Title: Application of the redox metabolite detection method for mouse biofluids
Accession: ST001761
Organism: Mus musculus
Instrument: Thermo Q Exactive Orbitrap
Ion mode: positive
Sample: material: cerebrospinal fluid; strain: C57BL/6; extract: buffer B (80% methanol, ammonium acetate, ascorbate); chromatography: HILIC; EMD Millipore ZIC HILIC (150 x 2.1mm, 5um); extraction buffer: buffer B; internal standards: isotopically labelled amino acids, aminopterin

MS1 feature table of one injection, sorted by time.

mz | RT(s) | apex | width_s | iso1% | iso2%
241.031 | 627 | 3.3e4 | 15 | - | -
266.946 | 627 | 2.7e4 | 13 | - | -
164.128 | 627 | 2.7e4 | 28 | - | -
162.099 | 627 | 2.3e4 | 9 | - | -
74.114 | 627 | 1.9e4 | 18 | - | -
299.121 | 629 | 4.9e4 | 13 | - | -
251.041 | 629 | 4.2e4 | 13 | - | -
226.000 | 629 | 3.9e4 | 13 | - | -
230.066 | 629 | 3.7e4 | 20 | - | -
262.962 | 629 | 3.6e4 | 18 | - | -
185.165 | 629 | 3.4e4 | 108 | - | -
279.974 | 629 | 3.3e4 | 18 | - | -
173.201 | 629 | 3.2e4 | 39 | - | -
143.107 | 629 | 2.9e4 | 24 | - | -
520.435 | 629 | 2.7e4 | 35 | - | -
238.956 | 629 | 2.5e4 | 9 | - | -
422.975 | 631 | 8.4e4 | 20 | - | -
172.980 | 631 | 6.4e4 | 20 | - | -
210.022 | 631 | 6.2e4 | 22 | - | -
293.084 | 631 | 4.9e4 | 18 | - | -
252.009 | 631 | 4.3e4 | 15 | - | -
278.940 | 631 | 3.7e4 | 20 | - | -
327.252 | 631 | 3.1e4 | 35 | - | -
297.058 | 631 | 3.1e4 | 79 | - | -
227.034 | 631 | 2.7e4 | 15 | - | -
308.279 | 631 | 2.6e4 | 11 | - | -
284.944 | 631 | 2.5e4 | 13 | - | -
101.060 | 631 | 2.4e4 | 28 | - | -
120.044 | 631 | 2.4e4 | 15 | - | -
448.349 | 631 | 1.8e4 | 9 | - | -
444.957 | 633 | 5.5e4 | 15 | - | -
98.984 | 633 | 4.8e4 | 114 | - | -
164.008 | 633 | 4.7e4 | 9 | - | -
416.958 | 633 | 3.9e4 | 11 | - | -
273.991 | 633 | 3.4e4 | 11 | - | -
230.140 | 633 | 3.1e4 | 24 | - | -
168.138 | 633 | 3.0e4 | 64 | - | -
260.938 | 633 | 3.0e4 | 13 | - | -
229.235 | 633 | 2.8e4 | 18 | - | -
170.118 | 633 | 2.5e4 | 9 | - | -
